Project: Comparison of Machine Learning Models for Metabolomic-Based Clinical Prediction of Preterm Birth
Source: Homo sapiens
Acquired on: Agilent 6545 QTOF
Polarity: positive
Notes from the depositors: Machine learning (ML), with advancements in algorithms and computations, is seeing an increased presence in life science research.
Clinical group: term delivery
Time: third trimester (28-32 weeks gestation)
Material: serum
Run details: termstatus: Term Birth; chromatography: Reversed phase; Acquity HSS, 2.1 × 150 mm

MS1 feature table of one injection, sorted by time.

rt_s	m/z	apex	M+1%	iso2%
599	253.143	5.5e2	-	-
599	209.117	4.9e2	-	-
599	488.334	6.9e2	-	-
599	359.218	6.4e2	-	-
600	437.213	1.5e3	-	-
600	629.396	9.2e2	-	-
601	269.208	7.8e2	-	-
601	479.319	5.4e2	-	-
601	487.832	1.4e3	18	-
601	400.722	9.6e2	51	-
601	305.208	8.8e2	-	-
601	335.218	4.5e2	-	-
602	476.273	3.1e3	23	-
602	534.360	9.0e2	-	-
602	629.898	6.7e2	51	-
602	495.292	1.2e3	24	-
602	517.335	6.7e2	-	-
602	261.182	6.5e2	-	-
602	278.145	6.1e2	-	-
603	246.623	9.3e2	-	-
603	327.192	2.1e3	20	-
603	674.503	6.2e2	-	-
603	491.313	6.1e2	-	-
603	457.306	4.6e2	-	-
603	255.193	1.2e3	-	-
603	607.383	1.2e3	-	-
603	339.192	6.2e2	-	-
604	604.905	5.9e2	-	-
604	469.301	5.6e2	-	-
604	429.142	5.2e2	-	-
604	329.208	6.5e2	-	-
604	607.885	8.2e2	-	-
605	279.194	6.0e2	-	-
606	325.234	7.4e2	-	-
606	465.820	1.2e3	57	-
606	467.260	2.7e3	23	-
607	913.603	4.9e2	-	-
607	515.312	2.9e3	47	-
607	295.644	6.2e2	-	-
607	595.256	4.7e2	-	-
607	586.308	1.5e3	26	-
607	296.146	6.1e2	-	-
607	276.633	4.8e2	-	-
608	580.291	1.3e3	29	-
608	603.298	9.7e2	-	-
608	585.872	8.9e2	-	-
608	991.669	8.1e2	50	-
608	576.278	6.8e2	-	-
608	534.293	6.4e2	-	-
608	298.144	6.4e2	-	-
608	765.985	5.9e2	84	-
608	524.299	5.9e2	66	-
608	313.670	4.6e2	-	-
608	140.068	1.8e3	-	-
608	297.146	1.5e3	39	-
608	526.303	4.5e2	-	-
608	583.344	6.9e2	38	-
609	98.984	2.1e3	-	-
609	312.229	1.1e3	26	-
609	585.370	1.5e3	-	-
610	445.312	7.1e2	-	-
610	292.654	8.4e2	-	-
611	636.436	9.1e2	-	-
612	582.893	7.9e2	57	-
612	869.578	7.4e2	43	-
612	663.427	4.6e2	-	-
612	443.807	1.3e3	48	-
612	635.433	3.2e3	-	-
613	630.477	5.7e2	-	-
613	369.098	1.3e3	-	-
614	563.357	2.0e3	63	-
614	371.095	7.3e2	-	-
614	343.224	2.5e3	21	-
614	560.879	9.4e2	-	-
615	522.354	2.0e3	26	-
615	319.223	1.9e3	25	-
615	544.336	7.8e2	-	-
615	280.654	6.1e2	-	-
616	564.360	4.9e2	-	-
616	273.158	6.5e2	-	-
616	561.381	6.2e2	-	-
617	345.166	4.8e2	-	-
617	287.198	7.7e2	-	-
617	243.135	4.6e2	-	-
617	92.503	4.8e2	-	-
618	421.794	1.0e3	49	-
618	539.368	6.2e2	-	-
618	204.138	1.7e3	-	-
619	424.271	3.1e3	14	-
619	541.344	2.6e3	-	-
619	825.552	1.2e3	-	-
619	538.866	1.0e3	-	-
619	78.999	6.0e2	-	-
620	658.919	4.5e2	-	-
620	424.773	1.3e3	-	-
620	541.846	1.5e3	36	-
621	480.307	3.1e3	22	-
621	98.096	6.6e2	-	-
621	259.631	5.9e2	-	-
621	166.580	5.6e2	-	-
621	293.207	4.9e2	-	-
621	502.289	1.0e3	-	-
621	198.602	1.0e3	-	-
621	325.284	4.6e2	-	-
622	291.161	7.2e2	-	-
622	333.165	5.2e2	-	-
622	399.174	1.7e3	23	-
622	393.157	1.2e3	-	-
622	328.179	7.1e2	46	-
622	438.296	6.9e2	-	-
622	250.178	5.1e2	-	-
622	312.361	4.7e2	-	-
623	347.182	1.2e3	-	-
623	409.265	9.0e2	-	-
623	224.093	6.7e2	-	-
623	591.406	2.3e3	31	-
623	249.184	1.5e3	-	-
623	795.542	8.3e2	-	-
623	416.164	7.3e2	-	-
623	221.117	5.6e2	-	-
623	354.262	4.7e2	-	-
623	240.232	4.6e2	-	-
624	333.145	1.7e3	22	-
624	519.833	1.4e3	-	-
624	658.417	6.1e2	-	-
624	367.244	4.8e2	-	-
624	513.341	2.6e3	27	-
624	569.300	2.0e3	27	-
624	575.316	1.8e3	31	-
624	584.265	5.1e2	-	-
624	294.139	5.0e2	-	-
625	576.409	1.7e3	31	-
625	587.270	7.9e2	-	-
625	519.331	2.8e3	-	-
625	781.526	1.6e3	-	-
625	516.854	1.1e3	64	-
625	365.135	9.4e2	-	-
625	489.338	5.6e2	-	-
626	263.198	2.9e3	-	-
626	402.258	1.9e3	-	-
626	341.207	9.4e2	-	-
626	247.227	4.7e2	-	-
626	445.312	1.3e3	24	-
627	402.759	7.9e2	-	-
627	104.106	7.6e2	-	-
627	508.339	5.6e2	-	-
627	308.279	5.0e2	-	-
627	264.201	4.7e2	-	-
627	451.229	1.1e3	-	-
627	401.286	3.1e3	22	-
627	636.404	9.3e2	-	-
628	280.654	3.2e3	32	-
628	289.641	7.5e2	-	-
628	782.529	6.6e2	-	-
628	520.335	5.4e2	-	-
629	249.124	1.1e3	-	-
630	459.294	2.0e3	29	-
630	476.320	2.5e3	21	-
630	504.351	1.4e3	27	-
630	503.258	5.8e2	-	-
630	299.161	8.4e2	-	-
630	249.626	4.9e2	-	-
630	497.242	4.5e2	-	-
631	611.913	5.0e2	-	-
631	497.820	1.5e3	42	-
631	495.342	8.1e2	-	-
631	614.893	7.9e2	-	-
631	346.133	6.9e2	-	-
632	636.906	5.5e2	-	-
632	497.318	3.1e3	20	-
632	614.391	1.2e3	-	-
632	494.840	1.2e3	-	-
633	547.380	1.3e3	-	-
633	737.501	2.1e3	34	-
633	486.327	4.5e2	-	-
634	380.245	6.3e2	-	-
635	91.504	2.9e3	-	-
635	397.197	5.1e2	-	-
635	592.378	1.4e3	-	-
636	473.329	5.7e2	-	-
636	459.789	4.5e2	-	-
636	476.309	5.0e2	-	-
636	590.401	4.6e2	-	-
637	317.208	6.8e2	-	-
637	331.187	4.8e2	-	-
637	493.312	4.5e2	-	-
637	592.880	8.3e2	-	-
638	475.305	2.9e3	49	-
638	394.328	1.3e3	-	-
638	401.265	6.3e2	-	-
638	472.828	1.2e3	-	-
638	69.994	6.8e2	-	-
638	236.164	1.9e3	17	-
638	399.198	1.6e3	27	-
638	464.313	5.6e2	-	-
638	361.234	4.6e2	-	-
639	300.090	6.4e2	-	-
639	199.093	3.1e3	24	-
639	299.161	9.5e2	-	-
639	395.239	7.2e2	-	-
